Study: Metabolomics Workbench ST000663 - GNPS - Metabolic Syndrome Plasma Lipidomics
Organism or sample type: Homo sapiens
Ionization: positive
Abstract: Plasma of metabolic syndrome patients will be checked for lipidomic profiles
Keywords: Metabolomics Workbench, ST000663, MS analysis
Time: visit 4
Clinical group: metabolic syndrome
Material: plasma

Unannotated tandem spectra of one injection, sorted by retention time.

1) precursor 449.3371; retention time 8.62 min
59.0627 100
449.3325 94
419.3135 13

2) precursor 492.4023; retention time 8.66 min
102.1291 100
363.1709 31
475.2989 26
492.4034 23
307.1089 18
419.2260 16
475.2753 5
419.2473 5
175.1122 4
251.0411 4
269.1591 2
60.0811 2

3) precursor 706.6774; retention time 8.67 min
706.6795 100
59.0638 17
689.5777 10
333.2736 9
630.6187 6
671.5726 6
385.3426 3
407.3093 3
435.3490 2
367.3252 2
433.3310 2
648.6138 2
339.2836 1
601.5134 1
573.4797 1
409.3213 1
547.4642 1
411.3530 1
407.3286 1
671.5370 1
280.2634 1
630.5928 1
612.6276 1
573.5096 1
262.2554 1
184.0721 1
338.2284 1
704.3971 1
671.5132 1
517.4321 1
339.2661 1

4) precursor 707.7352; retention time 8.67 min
59.0624 100
644.6210 58
672.5686 45
631.6174 34
662.6505 28
690.5723 27
602.5374 27
410.3333 26
690.6140 25
574.4889 23
672.5486 21
278.2847 20
102.1280 18
444.3626 17
334.2787 16
630.6162 15
340.2828 15
262.2466 14
409.3431 11
648.5353 10
547.4763 10
386.3426 8
385.3391 8
367.3341 8
339.2804 8
649.6268 7
626.6359 7
60.0640 6
408.3073 6

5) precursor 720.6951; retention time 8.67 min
720.6904 100
579.5255 23
59.0633 12
88.1150 9
313.1548 7
579.5534 6
278.2810 5
605.5516 4
184.0670 4
149.0216 4
313.1282 3
391.2836 3
633.6736 3
369.3648 2
167.0350 2
89.1176 2
369.3479 2
295.2264 1
95.0879 1
91.0553 1
703.4891 1
147.1176 1
137.1317 1
113.1296 1
330.2813 1

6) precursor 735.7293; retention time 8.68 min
735.7291 100
618.6122 39
88.1135 22
630.6216 18
636.6230 16
264.2711 11
718.5314 8
733.3760 7
648.6263 6
184.0747 5
262.2594 4
437.3557 3
648.6038 3
282.2752 3
327.0766 3
718.6233 2
436.3469 2
419.3407 2
418.3380 2
717.6494 2
250.2574 1
339.3116 1
700.3799 1
283.2772 1
278.2709 1
269.1232 1

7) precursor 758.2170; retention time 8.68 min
758.2183 100
281.0515 14
503.1068 12
355.0675 7
429.0823 7
415.0376 7
341.0182 5
221.0880 3
299.0589 3
207.0335 1
359.0201 1
326.9647 1
618.6007 1
225.0394 1
147.0700 1
184.0677 1
359.0421 1
341.0426 1
282.2733 1

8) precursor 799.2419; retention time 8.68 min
799.2474 100
391.2810 66
149.0220 19
392.2913 17
59.0625 7
261.1463 6
525.4050 6
184.0737 5
167.0323 5
279.1615 2

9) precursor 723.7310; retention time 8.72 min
723.7283 100
88.1133 32
618.6152 23
636.6214 10
370.3540 5
264.2703 4
369.3547 4
600.6102 3
706.5085 2
282.2808 1
721.4082 1
624.6243 1

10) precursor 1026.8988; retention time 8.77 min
618.6154 100
636.6277 62
264.2653 7
939.7492 7
600.6017 6
966.6849 3
445.3670 3
616.6570 3
928.6917 2
250.2490 2

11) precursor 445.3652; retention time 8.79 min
445.3626 100
428.3686 21
203.1155 20
417.3762 11
427.3543 7
289.2981 6
163.0732 4
69.0724 4
291.2277 3
193.0850 2
181.1632 2

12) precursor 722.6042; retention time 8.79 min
369.3509 100
722.6143 53
705.4958 23
635.5440 8
161.1313 6
301.2193 6
669.5443 5
705.5743 5
491.4899 5
203.1831 4
287.2722 4
642.6312 4
189.1617 4
135.1203 3
257.2247 3
594.6053 3
371.3648 3
147.1135 2
149.1301 2
102.1263 2
259.2393 2
319.2183 2
59.0618 2
687.5598 2

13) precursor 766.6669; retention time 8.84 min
766.6646 100
88.1128 25
581.5409 2
579.5380 2
184.0736 2
625.5040 1
764.2136 1
171.1148 1
684.6033 1
102.1292 1
509.4563 1

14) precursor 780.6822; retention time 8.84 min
102.1284 100
721.4634 55
745.6313 49
184.0726 42
763.6343 38
597.4731 25
597.4990 19
467.4113 19
575.5030 19
165.0871 15
475.3320 15
727.5206 14
727.6043 14
597.5100 13
591.5178 13
493.3404 11
146.9806 10
373.0983 10
721.4889 9
597.4883 8

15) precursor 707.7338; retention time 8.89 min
707.7341 100
88.1130 26
620.6288 19
672.6011 10
409.3674 9
690.6841 8
429.3703 8
639.6545 7
338.2712 5
284.3150 5
59.0672 4
346.2962 4
337.2739 4
177.0857 3
588.3754 3

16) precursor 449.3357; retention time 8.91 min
59.0633 100
368.3402 4

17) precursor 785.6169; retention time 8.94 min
184.0727 100
768.5504 77
310.3109 68
750.6232 43
361.2751 38
749.6373 19
185.0747 19
632.6391 18
749.5917 13
151.0739 11
750.6597 10
725.5659 9
783.1620 7
725.5366 7
724.5751 7
608.5524 6
580.5594 6
492.4194 6
450.3548 5
783.1127 5
750.5283 5
671.5660 5
598.4857 5
177.1652 4
152.0779 4
613.5062 3
574.4816 3
135.1163 3
528.3431 3
81.0742 3
451.3737 3

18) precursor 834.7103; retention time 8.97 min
834.7112 100
817.6902 34
561.4453 30
535.4324 25
563.4633 22
589.4861 16
575.5000 14
549.4954 11
184.0719 11
537.4546 10
547.4722 10
591.4903 9
521.4521 9
537.4362 9
589.4613 8
617.4954 8
444.3782 8
547.4823 6
603.5248 6
427.3785 5
748.6134 5
728.5778 5
673.6191 4
355.0615 4
444.4508 3
547.4476 3
620.9183 3
617.5262 3
577.5028 3
774.6087 2
672.6242 2
537.4736 2
279.2454 2
775.5143 2
185.0777 1
645.5321 1

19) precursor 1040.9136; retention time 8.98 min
632.6299 100
650.6396 45
264.2693 7
614.6227 6
1040.9050 5
731.4926 2

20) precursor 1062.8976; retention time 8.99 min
672.6213 100
1062.8972 49
413.2623 12
1045.8337 7

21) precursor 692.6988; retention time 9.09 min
692.7062 100
674.6505 32
59.0654 23
634.6425 9
674.6862 7
339.2885 5
369.3611 4
657.5848 2
419.3478 2
279.2820 2

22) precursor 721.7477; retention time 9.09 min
721.7482 100
88.1133 46
634.6423 26
686.6147 21
653.6599 20
370.3556 14
580.5454 9
616.6228 8
424.3882 7
59.0629 6
580.5217 5
635.6627 4
451.1992 4
451.2189 4
184.0763 4
338.2845 3
719.2802 3
313.1551 3
392.3147 3
369.3448 3
635.6462 3
337.2684 3
579.5350 3
135.1169 3
369.3626 2
457.9328 2
189.1665 2
266.2900 2
421.3661 2
91.0548 1
314.1415 1
634.6744 1

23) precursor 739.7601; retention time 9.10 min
739.7620 100
88.1134 41
652.6603 23
634.6389 6
621.5287 5
634.6674 4
461.3777 2
659.5190 2
620.5040 2
59.0635 2
679.4860 1
648.6652 1
59.0719 1
284.2908 1

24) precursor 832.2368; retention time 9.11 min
832.2423 100
355.0710 32
281.0501 7
429.0875 6
503.1006 5
415.0381 5
341.0141 4
221.0873 4
184.0721 3
607.4577 3
520.4513 3
577.1177 3
567.4390 3
520.4269 3
503.1208 2
285.1238 2
566.4280 2
814.6725 2
295.1079 2
285.0034 2
301.1451 2
369.1152 1
207.0332 1
489.0571 1
299.0653 1
519.4488 1
286.1124 1
284.1351 1
225.0459 1
601.5369 1
600.4990 1
565.4219 1

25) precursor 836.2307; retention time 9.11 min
836.2331 100
716.4674 21
562.4363 14
590.4771 13
818.6998 10
577.5118 9
358.0595 9
652.5884 9
355.0674 9
184.0726 8
357.0566 7
589.5035 6
538.4462 5
536.4340 5
221.0817 4
818.6771 4
356.0721 4
590.5250 3
561.4522 3
185.0767 3
281.0526 2

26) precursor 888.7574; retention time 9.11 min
853.7247 100
888.7540 59
597.4853 18
575.5021 13
573.4877 9
591.4951 5
871.7405 4
835.7117 3
590.4839 3
599.4987 3
601.5092 3
589.4762 3
261.2227 2
571.4745 2

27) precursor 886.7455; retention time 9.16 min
886.7407 100
589.4776 48
869.7166 34
599.5004 18
587.4617 12
613.4792 10
601.5131 10
575.4990 8
591.4963 5
615.4963 4
573.4854 3
851.7032 2
277.2167 2
263.2339 1
337.2654 1
798.6310 1
851.7304 1

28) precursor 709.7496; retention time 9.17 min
709.7551 100
429.3722 75
88.1127 71
646.6463 54
622.6384 26
674.5987 24
264.2669 24
664.6512 20
177.0894 15
370.3543 12
371.3528 10
411.3502 9
622.6634 9
526.5088 8
191.1420 8
427.3666 7
409.3747 7
664.6826 7
373.3152 7
616.6269 6
604.6291 6
339.2922 6
233.1588 5
219.1379 5
165.0905 5
341.2095 5
131.0782 4
205.1221 4
401.3829 3
345.2741 3
59.0640 3
83.0861 2
674.5321 2
622.5251 2
372.3574 2

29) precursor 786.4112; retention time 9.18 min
786.4092 100
184.0727 19
491.4061 6
489.3892 4
573.4918 3
571.4542 2
599.5060 2
487.3833 2
597.4885 2
751.2499 1
769.6248 1
185.0890 1
569.4443 1
524.3688 1
396.2365 1
149.0239 1
579.5433 1
783.8526 1

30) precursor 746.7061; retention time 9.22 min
711.6215 100
746.7159 90
184.0742 38
102.1291 32
427.3517 26
445.3739 21
310.3132 18
711.6564 14
688.6663 14
165.0926 14
605.5499 13
729.6345 11
124.9992 6
205.1239 6
339.2867 5
427.3721 3

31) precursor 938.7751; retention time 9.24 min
903.7379 100
577.5165 32
921.7454 32
601.5156 29
920.7443 17
575.5060 16
603.5298 8
850.6470 8
850.6687 7
621.4792 7
639.4940 6
623.5007 6
599.4938 6
619.4716 5
591.4962 5
285.2209 5
309.2210 4
889.7342 4
638.4807 4
339.2917 4
880.7048 3
878.5228 3
665.5060 3
267.2114 3
617.5006 3
903.8106 3
935.7723 3
626.5359 3
647.4998 3
870.7336 3
919.7188 3
391.2832 3
265.2694 3
625.5309 3
878.7018 2
184.0725 2

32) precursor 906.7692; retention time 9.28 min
906.7636 100
605.4757 18
633.5053 17
577.5164 9
615.5014 8
579.5294 8
871.7297 7
597.4854 5
889.7518 4
855.7361 4
589.4800 4
599.5013 4
853.7157 3
293.2115 3
888.7480 2
88.1127 2
889.7009 2
595.4674 2
871.7715 1
339.2916 1
313.2744 1
571.4603 1
595.4961 1
573.4793 1
531.3934 1
277.2138 1
184.0755 1
837.7281 1
731.6163 1
903.8878 1
889.5750 1
889.6558 1
603.5151 1
333.2386 1
621.4811 1

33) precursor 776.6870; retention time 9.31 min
776.6816 100
88.1135 22
758.5655 18
716.4571 9
478.4046 8
577.5173 6
716.4697 5
758.5951 5
716.4443 5
716.4197 4
341.0146 4
574.5060 3
184.0698 3
460.3949 2
446.1887 2
432.3547 2
575.4969 2
759.6173 1
758.6296 1
184.0750 1
223.0670 1

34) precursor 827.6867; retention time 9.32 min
827.6844 100
809.5654 8
184.0718 7
391.2732 5
59.0647 3
767.6240 3
317.1773 1
793.6801 1
525.4120 1
436.3417 1

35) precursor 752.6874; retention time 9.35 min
752.6838 100
88.1135 39
750.2935 4
611.5363 4
88.0762 2
718.6003 2
574.4850 2
734.5531 2
671.2552 2
750.2519 1

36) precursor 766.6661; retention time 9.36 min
766.6707 100
88.1136 16
102.1278 11
184.0720 4
661.6603 3
524.4639 2
749.4847 2
580.5101 2
749.5214 1
184.0852 1
625.5234 1
581.5290 1
519.4340 1
749.5408 1
707.4999 1

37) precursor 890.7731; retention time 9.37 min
890.7675 100
855.7339 63
577.5145 21
599.4985 14
573.4849 12
591.4860 12
873.7391 11
590.4835 9
617.5053 9
593.5020 8
837.7338 7
603.5198 6
592.5027 6
616.5035 5
576.5085 5
602.5170 4
575.5018 4
601.5173 4
261.2198 4
589.4808 3
615.4944 2
619.5234 2
317.2477 1

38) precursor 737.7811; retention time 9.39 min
578.5167 100
464.3779 33
577.5168 26
438.3644 25
550.4867 22
463.3816 13
737.7774 12
579.5333 10
720.5879 9
437.3558 8
102.1288 7
735.2662 6
440.3697 5
549.4898 5
702.5602 5
466.3980 5
604.5292 4
491.4079 4
492.4127 4
702.5769 3
702.6387 3
465.3873 3
719.6158 3
524.4829 3
619.5172 3
496.4398 3
440.3912 2
194.9913 2
521.4604 2
370.3507 2
59.0640 2
439.3948 2
239.2384 2

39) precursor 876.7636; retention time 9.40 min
876.7515 100
577.4875 38
859.7282 19
579.4946 18
591.4935 13
789.6183 13
603.4896 12
589.5197 12
563.5061 11
794.6180 11
184.0731 10
589.4764 7
617.5049 7
859.6785 4
575.5059 4
858.7435 3
791.5988 2
788.6025 2
725.6396 2
185.0773 2
486.4998 2
859.6329 1
859.7598 1
858.5905 1
841.7354 1
708.4326 1
279.2298 1
605.5095 1
561.4848 1
88.1106 1
283.2236 1

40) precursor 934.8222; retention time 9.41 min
934.8108 100
883.7771 11
633.5170 8
601.5217 8
917.7421 7
88.1128 5
917.7914 5
617.5106 5
874.5793 4
899.7477 4
615.4965 4
623.4897 3
613.4693 3
607.5549 3
339.2924 3
599.4832 3
622.4945 2
617.5383 2
603.5208 2
599.5302 2
603.5449 2
606.5518 2
749.4650 1
625.4858 1
625.5018 1
623.5204 1
573.4855 1
899.7863 1
220.1793 1
881.7499 1
219.1769 1
376.1958 1
184.0693 1
645.5462 1
617.4729 1
575.5168 1
